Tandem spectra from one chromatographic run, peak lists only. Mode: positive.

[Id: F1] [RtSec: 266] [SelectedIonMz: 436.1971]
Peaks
380.2103 999
374.2567 373
382.2070 372
398.2218 333
336.2805 272
381.2133 251
344.2311 206
373.2632 182
337.2856 180
402.2545 139
153.0385 113
383.2122 101
400.2192 100
364.2779 90
375.2607 81
399.2213 73
365.2800 70
345.2330 67
401.2584 64
162.0899 52
152.0310 51
166.0473 46
403.2544 39
102.0617 36
434.1994 33
372.2608 32
384.2072 32
434.2841 30
338.2870 27
416.1915 26
401.2195 24
404.3038 21
338.1613 21
436.1906 21
144.0797 20
154.0428 19

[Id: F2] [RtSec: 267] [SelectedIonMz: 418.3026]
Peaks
386.2755 999
400.2941 370
350.2984 331
388.2730 311
336.2811 260
387.2794 227
120.0747 220
364.3143 173
397.3601 162
105.0437 134
418.2998 110
134.0720 110
415.3697 92
401.2944 80
88.0456 77
402.2891 72
351.3035 69
106.0446 63
337.2825 57
121.0770 45
365.3148 44
416.3754 41
389.2802 39
142.0621 33
403.2807 32
398.3696 32
107.0561 28
98.0319 27
102.0646 26
114.0999 25
156.0764 25
200.1266 24
201.1326 22
133.0742 19
415.2842 19
187.1109 18

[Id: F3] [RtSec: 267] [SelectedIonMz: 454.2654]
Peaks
336.2806 999
372.2587 697
337.2842 227
374.2562 219
373.2617 180
418.2880 107
375.2607 38
419.2925 31
454.2627 26
338.2873 20
102.0633 11

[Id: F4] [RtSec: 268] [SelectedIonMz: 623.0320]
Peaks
623.0317 999
540.0040 917
477.9859 308
558.0153 262
538.2558 231
565.2425 185
475.9902 180
393.9641 169
455.9831 165
415.9668 111
413.9708 105
566.2503 95
331.9442 93
541.0076 90
539.2601 89
351.9511 69
521.2536 67
581.3001 56
289.9311 54
607.2551 53
466.2312 49
503.2422 47
457.9800 43
537.2494 42
269.9248 40
353.9480 40
451.2104 38
478.9859 37

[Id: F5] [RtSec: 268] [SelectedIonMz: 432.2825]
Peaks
336.2797 999
372.2588 600
364.2765 395
337.2849 246
400.2549 235
374.2549 198
162.0905 123
373.2602 114
365.2790 96
102.0619 77
401.2583 71
402.2522 70
144.0781 49
380.2097 42
375.2591 34
432.2848 33
338.2893 31
398.2226 18
322.2631 17
396.3059 16
382.2049 16
70.0315 16
163.0924 14
403.2530 13
120.0750 13
130.0609 13
131.0457 12
358.2432 12
156.0819 11

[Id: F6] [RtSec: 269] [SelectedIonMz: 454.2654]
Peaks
336.2803 999
372.2588 744
374.2572 248
337.2834 229
373.2623 213
418.2859 103
375.2588 42
454.2636 35
338.2877 33
380.1753 28
416.1527 28
419.2900 27
418.1479 18
164.0855 17
102.0621 16
246.0845 11
114.0643 11

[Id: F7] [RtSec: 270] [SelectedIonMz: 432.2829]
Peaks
336.2812 999
372.2587 885
364.2766 397
374.2573 313
400.2555 308
337.2839 231
373.2620 220
162.0915 160
402.2527 126
365.2771 91
401.2583 78
144.0785 72
102.0623 65
358.2438 53
375.2605 48
322.2642 46
432.2779 43
338.2873 27
130.0616 25
70.0310 23
380.2104 22
396.3072 21
156.0799 19
184.0776 19
98.0304 16
398.2237 16
105.0421 16
120.0744 16
403.2519 15
360.2400 15
163.0946 12
143.0675 11

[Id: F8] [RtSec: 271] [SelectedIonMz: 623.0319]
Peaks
623.0322 999
540.0048 972
477.9852 372
558.0165 328
393.9639 249
455.9834 223
475.9904 218
413.9719 157
415.9666 144
538.2553 126
331.9453 118
541.0070 106
351.9523 96
565.2427 90
289.9315 78
457.9798 71
566.2479 53
478.9838 52
269.9232 51
395.9613 51
125.9656 50
353.9482 49
329.9488 48
539.2617 47
521.2524 45
291.9266 43
333.9401 43
559.0189 43
287.9356 43
373.9561 43
311.9370 40
290.9148 37
466.2341 37

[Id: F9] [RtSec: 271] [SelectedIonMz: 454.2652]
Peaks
336.2805 999
372.2591 615
374.2564 222
337.2847 207
373.2625 155
418.2870 111
416.1528 38
380.1722 38
375.2591 31
338.2889 26
418.1481 26
454.2643 21
419.2906 19
381.1754 11
417.1541 11
382.1674 11
288.0986 10

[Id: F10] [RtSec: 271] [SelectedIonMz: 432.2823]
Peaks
336.2802 999
372.2584 569
364.2762 362
337.2835 248
400.2542 203
374.2570 193
373.2613 143
162.0906 117
365.2795 96
402.2514 85
102.0622 74
144.0781 55
401.2586 49
322.2632 31
375.2578 30
432.2786 29
156.0798 25
338.2859 22
130.0628 20
396.3014 19
143.0691 18
380.2118 17
304.2554 16
70.0308 14
71.0149 13
109.0725 13
97.0337 13
123.0900 11

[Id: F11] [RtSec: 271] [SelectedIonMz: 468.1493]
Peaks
430.1680 999
432.1667 667
414.1723 411
358.2115 379
394.1911 309
378.1947 280
431.1715 233
416.1698 223
434.1718 163
433.1705 152
396.1895 120
415.1758 101
468.1469 92
359.2145 91
182.0437 91
169.0345 87
395.1938 84
380.1925 77
466.1455 75
379.1966 61
153.0382 61
417.1736 42
126.0111 35
360.2126 33
397.1910 31
435.1716 30
166.0475 28
170.0417 26
336.1451 25
304.1616 23
168.0276 22
450.1509 20
189.1450 20
300.1649 19
372.1240 19
418.1646 18

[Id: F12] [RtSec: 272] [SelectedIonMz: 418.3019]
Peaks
350.2968 999
364.3158 287
336.2800 237
351.2992 201
105.0417 173
386.2748 146
397.3567 117
337.2853 113
120.0748 112
382.3229 85
415.3676 83
98.0306 69
114.1010 69
387.2772 40
402.2868 36
79.0209 34
200.1234 31
88.0462 30
352.3053 29
388.2710 28
102.0610 28
398.3683 28
416.3798 27
129.0516 25
134.0715 24

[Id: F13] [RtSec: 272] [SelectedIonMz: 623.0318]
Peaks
623.0318 999
540.0040 975
477.9857 406
558.0148 314
475.9892 237
393.9641 230
455.9823 198
413.9705 152
415.9670 123
331.9436 108
541.0063 106
351.9502 84
289.9323 60
457.9792 59
269.9241 53
287.9349 50
373.9564 46
291.9278 45
329.9467 44
290.9165 40
353.9456 39
333.9391 39
478.9813 37
395.9592 36

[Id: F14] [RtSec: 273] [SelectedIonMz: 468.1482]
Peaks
430.1679 999
432.1673 693
358.2114 453
414.1729 420
394.1896 326
378.1941 299
431.1703 256
416.1700 249
434.1689 159
433.1692 138
169.0347 127
182.0436 119
396.1872 117
359.2138 109
415.1758 107
395.1923 93
466.1454 87
468.1485 79
379.1977 70
380.1914 67
153.0386 49
170.0406 42
417.1726 41
126.0105 30
360.2156 25
452.1436 24
290.1467 23
81.0379 23
435.1701 22
397.1899 22
336.1465 22
250.1114 21
370.2421 21
152.0300 21
450.1498 21
406.2223 20

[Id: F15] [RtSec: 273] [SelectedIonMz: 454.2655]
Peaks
336.2802 999
337.2843 241
372.2589 136
380.1730 116
416.1492 73
418.2856 69
373.2621 63
374.2563 59
418.1512 42
420.2368 35
382.1725 32
417.1496 29
246.0828 29
338.2862 26
381.1713 22
419.2863 22
419.1492 20
102.0617 20
169.0353 19
142.0612 18
384.2570 17
383.1663 15
114.0642 15
164.0862 15
172.0951 14
105.0404 14
420.1420 14
437.3809 14
452.2617 13
434.2556 13
171.0722 13
420.2889 12
95.0552 11
422.2396 11
237.0973 11
436.2528 10

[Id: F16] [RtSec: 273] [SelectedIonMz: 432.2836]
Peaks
360.2272 999
336.2814 393
396.2064 326
361.2312 221
337.2808 140
397.2077 138
364.2787 135
372.2588 132
398.2088 105
362.2253 89
182.0439 77
169.0358 74
400.2567 66
162.0922 43
429.3089 42
365.2753 41
373.2615 41
161.1093 40
402.2907 40
311.2863 39
95.0551 38
135.0538 38
137.0329 32
159.0478 32
145.0825 31

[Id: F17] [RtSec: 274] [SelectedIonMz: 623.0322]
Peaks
623.0314 999
540.0044 827
558.0155 281
477.9853 280
475.9906 186
455.9831 156
393.9642 156
415.9659 116
413.9710 103
541.0070 91
331.9441 89
351.9527 66
457.9798 54
289.9314 45
395.9600 39
333.9391 37
478.9856 34

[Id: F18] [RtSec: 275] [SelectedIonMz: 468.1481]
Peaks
430.1677 999
432.1679 708
358.2122 427
414.1721 396
394.1899 371
431.1714 270
406.2209 248
378.1949 240
416.1707 216
433.1700 164
434.1724 163
370.2444 144
396.1872 121
408.2197 120
182.0447 110
169.0346 105
359.2145 102
395.1953 100
415.1775 94
468.1476 91
434.2144 86
466.1461 82
380.1908 73
379.1979 59
398.2412 50
407.2239 47
371.2461 38
153.0392 38
436.2143 38
417.1726 35
410.2186 35
397.1947 34
126.0113 32
170.0413 32
409.2211 30
162.0905 29

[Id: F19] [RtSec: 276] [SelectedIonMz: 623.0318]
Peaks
623.0317 999
540.0042 915
477.9850 327
558.0151 310
393.9636 209
475.9908 197
455.9839 176
415.9666 124
413.9714 120
331.9449 110
541.0074 93
289.9322 67
351.9509 65
457.9794 59
290.9164 42
373.9589 41
269.9232 39
391.9704 39
353.9479 39
291.9269 38
395.9596 36
478.9826 36

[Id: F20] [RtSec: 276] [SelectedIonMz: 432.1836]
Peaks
360.2274 999
396.2056 913
398.2028 321
397.2083 247
361.2312 219
182.0437 89
432.1821 83
169.0345 81
362.2270 52
399.2058 40
126.0109 25
170.0407 22
168.0273 20
250.1115 17
183.0501 17
278.1465 16
264.1288 16
236.0952 15
109.0733 14
196.0624 13
338.1580 13
222.0804 12

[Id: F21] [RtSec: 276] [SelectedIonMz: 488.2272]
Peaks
406.2211 999
370.2430 704
408.2191 602
407.2241 235
372.2410 149
371.2471 135
409.2208 94
452.2503 71
488.2270 61
410.2167 54
373.2424 29
454.2447 28
334.2661 16
164.0880 14
226.2004 13
453.2537 12
435.3682 11
102.0620 11

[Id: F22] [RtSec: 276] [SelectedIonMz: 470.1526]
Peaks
432.1679 999
414.1724 748
408.2180 561
378.1939 523
416.1696 429
358.2116 296
430.1677 286
434.1699 256
431.1723 249
394.1909 221
436.2132 214
380.1919 203
396.1880 201
433.1729 196
372.2407 181
407.2256 179
370.2427 157
415.1768 155
409.2224 144
468.1484 143
359.2150 124
153.0373 118
379.1984 113
169.0354 107
371.2472 103
162.0909 93
182.0432 91
395.1943 84
417.1742 80
418.1690 78
470.1542 74
400.2389 73
410.2170 70
435.1751 69
437.2169 57
438.2133 50

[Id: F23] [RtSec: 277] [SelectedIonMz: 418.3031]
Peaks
350.2968 999
364.3133 345
351.2997 237
120.0749 161
386.2730 150
365.3176 83
382.3254 67
88.0432 59
400.2921 53
418.2980 49
105.0421 44
388.2740 36
387.2809 35
129.0525 30
171.1166 30
416.3828 30
397.3569 25
102.0609 24
142.0627 23
209.0651 23
352.3026 21
107.0556 20
194.0872 17
123.0861 15

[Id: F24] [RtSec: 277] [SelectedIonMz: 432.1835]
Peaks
396.2055 999
360.2274 475
398.2032 331
397.2085 256
361.2310 111
169.0343 97
182.0437 97
432.1831 56
399.2061 52
126.0114 31
170.0407 29
362.2271 24
168.0264 22
222.0788 15
238.1108 14
196.0604 14
236.0957 14
264.1285 13
250.1113 13
278.1455 13
302.1836 12
183.0484 11
252.1272 11
338.1612 11
210.0779 10
95.0557 10

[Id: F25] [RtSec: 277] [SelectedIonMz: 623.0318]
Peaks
623.0317 999
540.0046 913
477.9854 307
558.0145 285
475.9897 205
393.9637 186
455.9825 154
415.9681 116
413.9726 110
541.0058 102
331.9444 90
351.9516 76
289.9313 61
457.9780 50
269.9251 40
329.9478 39
478.9831 37

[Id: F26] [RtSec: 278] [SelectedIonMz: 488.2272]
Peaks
406.2210 999
370.2431 759
408.2188 702
407.2248 263
372.2409 221
371.2487 175
409.2225 99
488.2259 72
452.2463 67
410.2193 55
373.2454 39
454.2437 24
334.2651 19
453.2504 17
164.0875 12

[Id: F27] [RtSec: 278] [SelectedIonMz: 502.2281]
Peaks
466.2499 999
468.2470 314
467.2523 287
182.0431 279
502.2279 82
430.2724 73
469.2501 59
224.0585 59
196.0604 57
170.0428 48
252.0914 27
183.0460 20
431.2738 17
225.0599 12
166.0108 12
123.9956 12
169.0345 11
470.2452 11
111.9942 10

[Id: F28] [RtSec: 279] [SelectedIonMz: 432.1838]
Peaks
396.2057 999
398.2033 320
360.2276 286
397.2089 256
169.0346 93
182.0439 83
361.2312 68
399.2062 49
432.1833 46
126.0113 35
170.0412 25
168.0267 22
238.1108 16
362.2269 14
278.1450 13
222.0787 13
236.0948 13
196.0603 12
183.0481 12
338.1619 12
302.1823 12
264.1295 11
252.1276 11
250.1122 11
95.0559 10
210.0773 10

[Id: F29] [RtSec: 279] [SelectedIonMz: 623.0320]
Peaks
623.0317 999
540.0037 924
477.9856 334
558.0156 299
475.9901 210
393.9642 180
455.9839 165
413.9711 124
415.9666 121
541.0071 119
331.9449 87
351.9519 69
289.9319 61
457.9778 54
353.9460 44
478.9863 39

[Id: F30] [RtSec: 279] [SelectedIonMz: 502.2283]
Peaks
466.2500 999
468.2489 334
467.2533 271
182.0438 262
502.2258 85
224.0579 69
430.2708 67
170.0422 59
469.2480 49
196.0612 45
183.0468 33
252.0917 28
431.2746 22
448.2369 14
166.0110 13
95.0560 11
109.0733 10

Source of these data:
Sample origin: Moorena bouillonii
MS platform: impact HD
Latitude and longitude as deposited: 10.57 N, 72.63 E
Shrimp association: shrimp
Extract: dichloromethane-methanol (2:1)
Material: cyanobacterial biomass
Setting: Lakshadweep Islands
Study: Moorena bouillonii extracts
